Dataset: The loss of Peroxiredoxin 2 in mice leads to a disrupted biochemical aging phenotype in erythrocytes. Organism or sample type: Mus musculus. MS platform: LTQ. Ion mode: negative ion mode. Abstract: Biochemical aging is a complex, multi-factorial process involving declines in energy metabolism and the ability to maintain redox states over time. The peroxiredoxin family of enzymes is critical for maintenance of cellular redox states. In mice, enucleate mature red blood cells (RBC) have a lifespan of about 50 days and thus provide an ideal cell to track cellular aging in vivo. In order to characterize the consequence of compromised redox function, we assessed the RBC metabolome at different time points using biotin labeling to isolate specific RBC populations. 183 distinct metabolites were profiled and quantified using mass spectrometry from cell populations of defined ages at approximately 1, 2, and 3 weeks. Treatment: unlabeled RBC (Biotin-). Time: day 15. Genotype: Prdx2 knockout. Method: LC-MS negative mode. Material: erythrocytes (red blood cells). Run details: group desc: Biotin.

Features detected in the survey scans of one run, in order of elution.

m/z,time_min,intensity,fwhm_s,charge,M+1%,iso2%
472.7,3.81,1.4e3,5,-,-,-
470.8,3.81,1.4e3,2,-,-,-
437.7,3.81,1.4e3,7,-,-,-
339.7,3.81,1.3e3,4,-,-,-
326.6,3.82,2.3e3,3,-,-,-
466.6,3.82,1.4e3,6,-,-,-
602.4,3.82,1.4e3,5,-,-,-
211.1,3.83,6.1e3,6,-,-,-
311.3,3.83,3.4e3,10,-,-,-
266.7,3.83,2.4e3,7,-,-,-
288.9,3.83,1.6e3,7,-,-,-
274.2,3.83,1.6e3,5,-,-,-
621.8,3.83,1.5e3,5,-,-,-
406.6,3.83,1.4e3,4,-,-,-
324.5,3.83,1.4e3,5,-,-,-
462.0,3.83,1.3e3,6,-,-,-
500.2,3.83,2.6e3,3,-,-,-
264.3,3.83,2.2e3,18,-,-,-
599.3,3.83,2.0e3,2,1,59,-
370.4,3.83,2.0e3,9,-,-,-
366.5,3.83,1.5e3,6,-,-,-
251.9,3.83,1.4e3,7,-,-,-
394.5,3.83,1.3e3,9,-,-,-
372.3,3.84,2.9e3,5,-,-,-
216.2,3.84,1.9e3,20,-,-,-
456.0,3.84,1.9e3,5,-,-,-
412.7,3.84,1.6e3,6,-,-,-
475.1,3.84,1.4e3,4,-,-,-
287.1,3.85,2.1e3,7,-,-,-
466.9,3.85,1.5e3,3,-,-,-
471.8,3.85,1.4e3,2,-,-,-
351.5,3.86,1.6e3,4,-,-,-
434.2,3.86,1.5e3,10,-,-,-
497.6,3.86,1.5e3,2,-,-,-
384.3,3.86,2.8e3,2,-,-,-
333.6,3.86,2.6e3,22,-,-,-
224.2,3.87,2.1e3,5,-,-,-
341.2,3.87,1.5e3,4,-,-,-
354.9,3.87,1.5e3,5,-,-,-
388.7,3.87,1.4e3,6,-,-,-
